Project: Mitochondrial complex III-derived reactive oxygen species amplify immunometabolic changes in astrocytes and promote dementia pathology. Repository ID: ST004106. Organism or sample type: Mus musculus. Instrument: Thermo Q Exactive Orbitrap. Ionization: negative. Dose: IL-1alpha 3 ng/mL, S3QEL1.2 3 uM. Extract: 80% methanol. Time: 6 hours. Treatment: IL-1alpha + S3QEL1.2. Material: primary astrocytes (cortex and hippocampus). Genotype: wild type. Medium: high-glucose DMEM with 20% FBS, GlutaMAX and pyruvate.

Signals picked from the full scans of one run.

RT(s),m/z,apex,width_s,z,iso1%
441,82.954,2.2e5,16,-,-
441,436.105,1.3e5,39,1,31
441,84.951,8.0e4,15,-,-
441,414.110,5.3e4,22,-,-
441,260.975,5.0e4,101,-,-
441,507.177,3.7e4,13,-,-
442,148.007,8.5e4,14,-,-
442,370.075,3.3e4,13,-,-
442,134.024,3.2e4,66,-,-
442,168.836,2.9e4,20,-,-
442,600.111,2.8e4,15,-,-
444,518.107,6.3e4,23,1,36
444,204.026,5.0e4,135,-,-
444,141.023,3.7e4,49,-,-
444,209.066,2.9e4,14,-,-
445,138.031,5.6e4,73,-,-
445,194.046,3.3e4,14,-,-
445,208.061,3.0e4,19,-,-
447,99.006,3.0e5,208,-,-
447,169.062,1.4e5,15,-,-
447,131.093,6.9e4,11,-,-
447,147.047,6.4e4,16,-,-
447,225.024,5.0e4,16,-,-
447,496.113,4.0e4,25,-,-
447,387.026,3.7e4,22,-,-
447,328.984,3.0e4,14,-,-
449,190.072,2.3e5,15,1,9
449,282.957,4.5e4,36,-,-
449,162.042,4.3e4,18,-,-
449,340.987,3.7e4,16,-,-
451,112.040,1.7e5,69,-,-
451,342.966,3.4e4,18,-,-
451,345.015,2.9e4,15,-,-
451,201.035,2.9e4,19,-,-
453,158.910,8.4e4,20,-,-
453,447.034,7.5e4,15,1,31
453,112.922,4.6e4,11,-,-
453,141.023,3.4e4,10,-,-
453,216.013,3.1e4,58,-,-
453,367.028,3.0e4,19,-,-
453,381.005,2.8e4,24,-,-
454,425.040,5.4e4,15,-,-
454,345.033,3.2e4,24,-,-
454,201.018,3.0e4,14,-,-
454,201.016,2.9e4,29,-,-
455,236.992,1.2e5,50,-,-
455,509.100,5.1e4,19,-,-
455,203.071,3.7e4,11,-,-
456,326.124,1.5e5,14,1,16
456,143.054,3.4e4,32,-,-
459,345.094,2.1e5,18,1,24
459,427.097,1.2e5,18,1,26
459,192.070,5.3e4,13,-,-
459,203.090,3.0e4,18,-,-
460,216.087,3.4e5,20,1,10
460,196.028,1.2e5,13,-,-
460,301.059,7.3e4,15,-,-
460,147.066,6.8e4,16,-,-
460,307.067,6.8e4,18,-,-
460,288.060,6.8e4,14,-,-
460,279.083,2.9e4,10,-,-
461,283.078,1.8e5,15,1,9
461,367.088,1.2e5,18,-,-
461,223.082,1.0e5,16,-,-
461,429.154,1.0e5,10,1,27
461,285.093,8.0e4,14,-,-
461,323.041,7.9e4,15,-,-
461,116.050,6.1e4,15,-,-
461,225.064,6.1e4,19,-,-
461,178.018,5.3e4,15,-,-
461,407.172,3.7e4,8,-,-
461,511.157,3.0e4,9,-,-
463,290.055,3.9e5,14,-,-
463,233.021,1.9e5,15,-,-
463,372.058,1.7e5,15,-,-
463,242.078,1.5e5,15,-,-
463,188.036,9.7e4,14,-,-
463,222.098,8.5e4,16,-,-
463,149.043,8.0e4,13,-,-
463,292.052,7.2e4,13,-,-
463,374.115,6.7e4,13,-,-
463,434.124,6.2e4,13,1,36
463,204.080,5.5e4,14,-,-
463,312.050,4.6e4,14,-,-
463,149.041,3.2e4,14,-,-
463,141.012,3.1e4,22,-,-
463,449.092,3.0e4,20,-,-
463,235.953,2.8e4,18,-,-
464,261.041,1.2e5,15,-,-
464,100.040,1.2e5,15,-,-
464,258.075,9.7e4,11,-,-
464,150.023,9.5e4,11,-,-
464,148.038,7.6e4,13,-,-
464,258.056,5.0e4,16,-,-
464,194.906,5.0e4,46,-,-
464,202.120,4.9e4,14,-,-
464,163.061,3.2e4,30,-,-
464,516.126,3.2e4,13,-,-
464,432.066,3.1e4,13,-,-
464,232.026,2.9e4,11,-,-
465,206.002,1.8e5,11,-,-
465,256.059,1.5e5,15,-,-
465,234.976,1.3e5,6,-,-
465,292.140,1.2e5,15,-,-
465,208.934,7.1e4,16,-,-
465,178.978,6.7e4,47,-,-
465,231.978,6.6e4,6,-,-
465,207.999,5.9e4,10,-,-
465,236.971,4.9e4,6,-,-
465,199.072,4.8e4,14,-,-
465,173.104,4.6e4,14,-,-
465,154.928,4.5e4,9,-,-
465,266.011,4.4e4,8,-,-
465,263.038,4.2e4,13,-,-
465,210.931,3.6e4,14,-,-
465,348.014,3.5e4,6,-,-
465,220.082,3.1e4,42,-,-
465,260.072,2.8e4,11,-,-
466,319.076,1.4e5,13,-,-
466,215.033,8.6e4,14,-,-
466,379.085,3.7e4,10,-,-
466,350.109,2.8e4,8,-,-
468,148.050,7.2e4,10,-,-
468,164.035,6.8e4,19,-,-
468,306.058,5.9e4,11,-,-
468,536.064,2.9e4,21,-,-
469,454.061,7.2e4,15,1,28
469,263.023,4.3e4,20,-,-
469,199.038,4.0e4,15,-,-
469,201.057,3.7e4,6,-,-
469,219.077,3.0e4,11,-,-
470,130.083,4.5e4,6,-,-
471,277.073,3.8e4,9,-,-
471,260.057,3.1e4,8,-,-
471,219.068,2.9e4,9,-,-
471,98.949,2.9e4,22,-,-
473,187.031,7.4e4,11,-,-
473,320.065,3.6e4,10,-,-
473,204.965,3.1e4,4,-,-
474,89.001,9.6e4,13,-,-
474,125.001,6.1e4,4,-,-
474,158.061,4.4e4,16,-,-
475,187.049,2.5e5,5,-,-
475,156.912,1.3e5,10,-,-
475,165.067,4.9e4,63,-,-
475,112.922,4.2e4,5,-,-
477,89.017,1.2e5,16,-,-
477,270.975,1.1e5,19,-,-
477,159.066,1.0e5,44,-,-
477,283.068,7.2e4,15,-,-
477,315.036,3.9e4,19,-,-
477,163.051,3.1e4,71,-,-
477,269.979,3.0e4,15,-,-
478,313.039,2.2e5,23,-,-
478,208.983,6.1e4,14,-,-
478,395.041,5.9e4,20,-,-
478,92.032,4.6e4,13,-,-
478,325.065,3.2e4,13,-,-
479,89.030,2.4e5,6,-,-
479,89.018,1.8e5,6,-,-
479,233.033,1.4e5,21,-,-
479,125.001,1.3e5,6,-,-
479,343.049,1.2e5,15,-,-
479,217.012,6.9e4,14,-,-
479,373.060,5.5e4,7,-,-
479,211.008,4.8e4,18,-,-
479,289.985,3.1e4,12,-,-
480,291.057,2.1e5,10,1,10
480,192.998,9.5e4,15,-,-
480,114.024,9.3e4,18,-,-
480,135.027,4.0e4,7,-,-
482,115.021,3.9e5,19,-,-
482,171.015,3.3e5,21,-,-
482,288.986,2.1e5,20,-,-
482,447.034,1.4e5,20,1,26
482,287.989,5.4e4,18,-,-
482,206.991,5.2e4,11,-,-
482,925.707,4.3e4,13,-,-
482,121.041,4.1e4,42,-,-
483,179.056,3.1e5,12,1,4
483,146.082,2.7e5,14,-,-
483,221.012,2.4e5,14,-,-
483,162.023,1.7e5,12,-,-
483,71.014,1.2e5,17,-,-
483,146.983,8.4e4,15,-,-
483,104.043,5.5e4,15,-,-
483,314.041,4.7e4,21,-,-
483,94.990,4.6e4,84,-,-
483,313.026,3.7e4,24,-,-
484,127.015,3.7e5,88,-,-
484,365.031,3.1e5,22,1,22
484,130.051,1.7e5,27,-,-
484,172.031,9.5e4,18,-,-
484,174.002,7.3e4,15,-,-
484,154.026,5.7e4,66,-,-
484,133.031,5.3e4,29,-,-
484,344.038,4.9e4,12,-,-
484,463.008,4.1e4,11,-,-
484,211.020,3.7e4,21,-,-
485,129.017,2.2e5,11,-,-
485,89.029,2.0e5,11,-,-
485,232.036,1.4e5,19,1,21
485,146.046,1.2e5,19,-,-
485,425.040,8.9e4,12,1,44
485,228.085,7.4e4,9,-,-
485,282.957,6.9e4,17,-,-
485,253.030,6.6e4,24,-,-
485,342.966,6.0e4,21,-,-
485,507.042,5.8e4,14,1,50
485,299.002,4.3e4,21,-,-
485,529.037,3.7e4,22,-,-
485,613.006,3.2e4,12,-,-
485,283.041,3.2e4,16,-,-
487,381.005,5.4e4,11,-,-
487,202.072,5.3e4,16,-,-
487,138.031,5.2e4,26,-,-
487,173.012,4.9e4,20,-,-
487,141.067,4.7e4,14,-,-
487,233.078,3.9e4,9,-,-
487,373.047,3.4e4,21,-,-
487,328.984,3.2e4,14,-,-
487,122.036,2.9e4,21,-,-
488,305.023,1.2e5,25,-,-
488,285.026,1.1e5,21,-,-
488,246.981,7.5e4,26,-,-
488,260.963,7.1e4,37,-,-
488,345.034,5.0e4,16,-,-
488,143.046,4.5e4,25,-,-
488,172.015,4.2e4,21,-,-
488,172.061,4.1e4,17,-,-
489,223.020,2.4e5,36,-,-
489,343.037,1.1e5,25,-,-
489,201.057,8.6e4,14,-,-
489,137.986,5.1e4,11,-,-
489,194.906,4.4e4,11,-,-
489,204.970,3.4e4,5,-,-
489,265.075,2.9e4,9,-,-
490,258.984,8.4e4,25,-,-
490,482.097,4.2e4,15,-,-
490,141.023,3.4e4,22,-,-
490,345.015,3.3e4,20,-,-
490,216.013,3.1e4,22,-,-
492,178.973,1.5e5,164,-,-
492,284.030,1.0e5,27,-,-
492,174.030,7.7e4,11,-,-
492,178.978,6.9e4,24,-,-
492,173.082,5.6e4,31,-,-
492,387.026,4.9e4,17,-,-
492,141.011,3.4e4,6,-,-
492,208.934,3.1e4,12,-,-
493,129.056,2.7e5,176,-,-
493,92.975,2.3e5,258,-,-
493,176.981,1.7e5,30,-,-
493,116.067,1.6e5,6,-,-
493,203.029,9.8e4,48,-,-
493,174.077,8.2e4,14,-,-
493,204.087,6.5e4,12,-,-
493,121.944,6.4e4,14,-,-
493,504.092,5.1e4,14,-,-
493,340.987,4.7e4,14,-,-
493,98.967,4.5e4,9,-,-
493,255.132,4.2e4,11,-,-
493,564.100,3.8e4,9,-,-
493,113.061,3.2e4,48,-,-
494,119.947,1.8e5,16,-,-
494,201.049,9.2e4,14,-,-
494,192.033,6.5e4,12,-,-
494,116.104,4.9e4,6,-,-
495,134.047,3.7e5,75,-,-
495,340.086,1.9e5,15,1,22
495,124.004,1.3e5,81,-,-
495,422.089,9.5e4,12,-,-
495,238.981,7.1e4,89,-,-
495,400.094,6.1e4,12,-,-
495,134.028,5.1e4,12,-,-
495,288.094,4.9e4,14,-,-
495,178.960,3.8e4,31,-,-
495,280.077,3.5e4,12,-,-
495,133.052,3.5e4,11,-,-
495,141.011,3.5e4,25,-,-
495,212.060,3.4e4,10,-,-
496,127.015,3.8e5,15,-,-
496,260.081,1.1e5,14,-,-
496,221.012,9.9e4,5,-,-
496,89.018,7.2e4,9,-,-
496,175.061,4.9e4,11,-,-
496,196.072,4.5e4,12,-,-
496,315.141,4.4e4,10,-,-
496,135.945,3.5e4,16,-,-
498,168.078,1.3e5,14,-,-
498,283.078,7.2e4,25,-,-
498,234.039,3.9e4,11,-,-
498,134.895,3.7e4,15,-,-
498,316.041,3.4e4,9,-,-
498,214.048,2.9e4,12,-,-
499,94.972,9.0e4,210,-,-
499,259.085,7.8e4,16,-,-
499,235.953,5.5e4,37,-,-
500,116.067,2.8e5,12,-,-
500,130.051,1.2e5,6,-,-
500,116.105,7.7e4,6,-,-
500,236.060,4.7e4,12,-,-
500,261.057,3.6e4,15,-,-
501,256.067,1.6e5,14,-,-
501,116.077,1.1e5,14,-,-
501,217.083,1.0e5,16,-,-
501,338.070,4.5e4,15,-,-
501,196.059,3.9e4,15,-,-
501,420.073,2.8e4,11,-,-
504,258.065,2.8e4,9,-,-
505,236.992,1.1e5,54,-,-
505,128.029,3.9e4,14,-,-
505,187.038,3.4e4,20,-,-
505,179.955,3.3e4,19,-,-
506,209.949,2.9e5,15,1,13
506,286.003,1.3e5,25,-,-
506,232.975,5.9e4,13,-,-
506,148.970,4.0e4,27,-,-
508,204.000,3.3e5,24,-,-
508,210.038,2.3e5,19,-,-
508,270.047,1.5e5,17,1,16
508,211.082,1.0e5,17,-,-
508,352.050,6.1e4,15,-,-
508,368.006,5.3e4,25,-,-
508,138.031,5.2e4,13,-,-
508,292.041,4.5e4,18,-,-
508,214.057,3.6e4,15,-,-
508,226.012,3.5e4,17,-,-
508,147.963,2.8e4,25,-,-
509,206.974,8.4e4,18,-,-
509,273.021,6.9e4,14,-,-
509,279.060,4.1e4,15,-,-
509,355.024,3.7e4,14,-,-
510,213.013,3.2e5,18,1,6
510,150.017,6.7e4,18,-,-
510,275.995,3.9e4,13,-,-
511,127.015,3.2e5,10,-,-
511,128.042,3.2e4,13,-,-
511,152.023,3.0e4,22,-,-
513,128.031,5.9e4,13,-,-
513,205.997,5.3e4,24,-,-
513,205.000,4.7e4,22,-,-
513,346.011,3.2e4,17,-,-
513,101.981,3.0e4,38,-,-
513,225.994,2.8e4,37,-,-
515,231.978,2.1e5,10,-,-
515,217.003,1.2e5,101,-,-
515,181.947,7.6e4,28,-,-
515,517.725,6.1e4,14,2,68
515,139.051,4.2e4,42,-,-
515,145.098,3.6e4,12,-,-
517,122.025,3.8e5,29,-,-
517,214.022,3.8e5,18,-,-
517,143.991,2.3e5,47,-,-
517,236.971,7.4e4,10,-,-
517,247.994,3.8e4,18,-,-
518,236.003,1.4e5,13,-,-
518,155.010,1.0e5,14,-,-
519,234.976,2.2e5,10,-,-
519,185.994,4.3e4,21,-,-
519,154.928,3.0e4,12,-,-
521,127.001,1.9e5,17,-,-
521,187.010,1.8e5,17,1,11
526,187.109,2.8e4,14,-,-
530,187.072,3.7e5,13,1,8
530,126.905,3.1e5,8,-,-
530,180.034,2.6e5,16,1,7
530,220.119,1.7e5,15,-,-
530,146.082,9.1e4,15,-,-
530,258.182,4.0e4,14,-,-
530,299.073,3.5e4,14,-,-
530,256.059,3.5e4,10,-,-
533,308.098,3.1e5,16,1,14
533,231.978,1.1e5,10,-,-
533,158.910,6.7e4,8,-,-
533,236.971,6.0e4,15,-,-
533,341.171,2.9e4,15,-,-
535,360.097,2.2e5,9,1,10
536,346.162,1.3e5,10,-,-
536,425.190,9.6e4,10,-,-
536,425.177,7.3e4,11,-,-
536,291.027,7.1e4,124,-,-
536,208.119,6.5e4,10,-,-
536,546.245,6.1e4,9,-,-
536,198.090,5.4e4,7,-,-
536,365.169,5.1e4,10,-,-
536,485.199,3.9e4,7,-,-
536,225.061,3.8e4,14,-,-
536,278.124,3.6e4,14,-,-
536,203.067,3.3e4,9,-,-
537,464.240,4.1e5,9,1,28
537,239.077,2.7e5,17,-,-
537,263.097,1.6e5,16,-,-
537,319.143,1.4e5,10,1,14
537,203.056,1.3e5,25,-,-
537,269.088,1.1e5,14,-,-
537,187.042,8.5e4,11,-,-
537,162.049,8.3e4,17,-,-
537,277.073,7.9e4,21,-,-
537,181.060,7.8e4,17,-,-
